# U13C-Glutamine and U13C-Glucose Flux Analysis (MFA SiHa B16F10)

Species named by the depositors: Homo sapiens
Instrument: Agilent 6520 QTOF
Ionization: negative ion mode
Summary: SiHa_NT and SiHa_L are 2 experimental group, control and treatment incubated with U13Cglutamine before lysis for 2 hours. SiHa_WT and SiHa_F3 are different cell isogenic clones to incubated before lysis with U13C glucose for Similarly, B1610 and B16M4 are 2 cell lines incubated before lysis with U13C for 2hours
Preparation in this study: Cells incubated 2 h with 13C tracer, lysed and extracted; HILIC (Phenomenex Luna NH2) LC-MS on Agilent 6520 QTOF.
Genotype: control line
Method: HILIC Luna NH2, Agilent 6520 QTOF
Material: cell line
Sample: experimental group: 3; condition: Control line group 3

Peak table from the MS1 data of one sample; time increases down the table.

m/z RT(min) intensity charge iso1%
101.025 4.03 1.6e3 - -
413.285 4.03 1.3e3 - -
566.213 4.03 1.3e3 - -
166.059 4.03 1.3e3 - -
907.533 4.05 1.8e3 1 69
433.148 4.05 1.5e3 - -
533.287 4.05 1.4e3 - -
760.577 4.05 1.4e3 - -
515.308 4.05 1.1e3 - -
403.138 4.05 1.1e3 - -
367.027 4.06 3.2e3 1 19
198.076 4.06 1.7e3 - -
356.173 4.06 1.7e3 - -
827.573 4.06 1.3e3 1 73
569.208 4.06 1.1e3 - -
304.051 4.08 3.1e3 - -
407.157 4.08 1.1e3 - -
767.539 4.10 1.7e3 1 46
367.357 4.10 1.5e3 - -
847.604 4.10 1.4e3 - -
370.134 4.10 1.0e3 - -
439.290 4.10 1.0e3 - -
893.560 4.11 2.2e3 - -
455.295 4.11 1.1e3 - -
910.553 4.13 3.3e3 - -
275.102 4.13 1.0e3 - -
484.248 4.15 2.7e3 - -
180.060 4.15 2.0e3 - -
90.021 4.15 2.0e3 - -
299.128 4.15 2.0e3 - -
71.015 4.15 1.4e3 - -
831.503 4.15 1.4e3 1 59
114.031 4.15 1.3e3 - -
60.045 4.15 1.1e3 - -
286.106 4.15 1.1e3 - -
186.080 4.15 1.1e3 - -
572.217 4.16 2.5e3 - -
371.149 4.16 2.2e3 - -
117.037 4.16 1.9e3 - -
913.567 4.16 1.9e3 - -
894.572 4.16 1.4e3 - -
227.029 4.16 1.3e3 - -
291.048 4.16 1.2e3 - -
935.633 4.16 1.1e3 - -
225.185 4.16 1.0e3 - -
161.045 4.18 2.5e3 - -
867.542 4.18 1.9e3 1 63
182.074 4.18 1.6e3 - -
188.987 4.18 1.4e3 - -
573.215 4.20 3.2e3 - -
507.273 4.20 1.9e3 - -
366.027 4.20 1.1e3 - -
381.078 4.20 1.1e3 - -
270.214 4.20 1.1e3 - -
867.549 4.21 1.9e3 1 64
275.106 4.21 1.3e3 - -
847.582 4.21 1.3e3 - -
177.040 4.21 1.2e3 - -
845.557 4.21 1.1e3 1 60
187.084 4.23 3.2e3 - -
809.509 4.23 1.3e3 - -
148.049 4.23 1.2e3 - -
229.144 4.23 1.0e3 - -
110.045 4.25 3.4e3 - -
484.239 4.25 3.2e3 - -
213.185 4.25 2.0e3 - -
143.035 4.25 1.7e3 - -
146.026 4.25 1.7e3 - -
270.151 4.25 1.3e3 - -
299.259 4.25 1.3e3 - -
151.044 4.25 1.1e3 - -
419.149 4.25 1.0e3 - -
403.135 4.25 9.9e2 - -
91.032 4.26 2.1e3 - -
874.556 4.26 1.6e3 1 56
898.580 4.26 1.5e3 1 66
481.256 4.28 3.0e3 - -
843.543 4.28 1.1e3 1 73
896.575 4.30 2.6e3 - -
298.148 4.30 2.3e3 - -
819.538 4.30 1.5e3 1 59
299.257 4.30 1.3e3 - -
122.044 4.30 1.2e3 - -
297.140 4.31 3.4e3 - -
914.574 4.31 1.6e3 1 54
430.221 4.31 1.6e3 - -
892.574 4.31 1.3e3 - -
243.064 4.33 1.7e3 - -
819.532 4.33 1.5e3 - -
371.156 4.33 1.5e3 - -
850.552 4.33 1.3e3 - -
848.577 4.33 1.2e3 - -
212.083 4.35 2.6e3 - -
793.538 4.36 1.1e3 - -
367.068 4.38 3.2e3 - -
873.552 4.38 2.0e3 - -
166.060 4.38 1.4e3 - -
309.170 4.40 2.1e3 - -
389.307 4.40 1.4e3 - -
891.580 4.40 1.3e3 - -
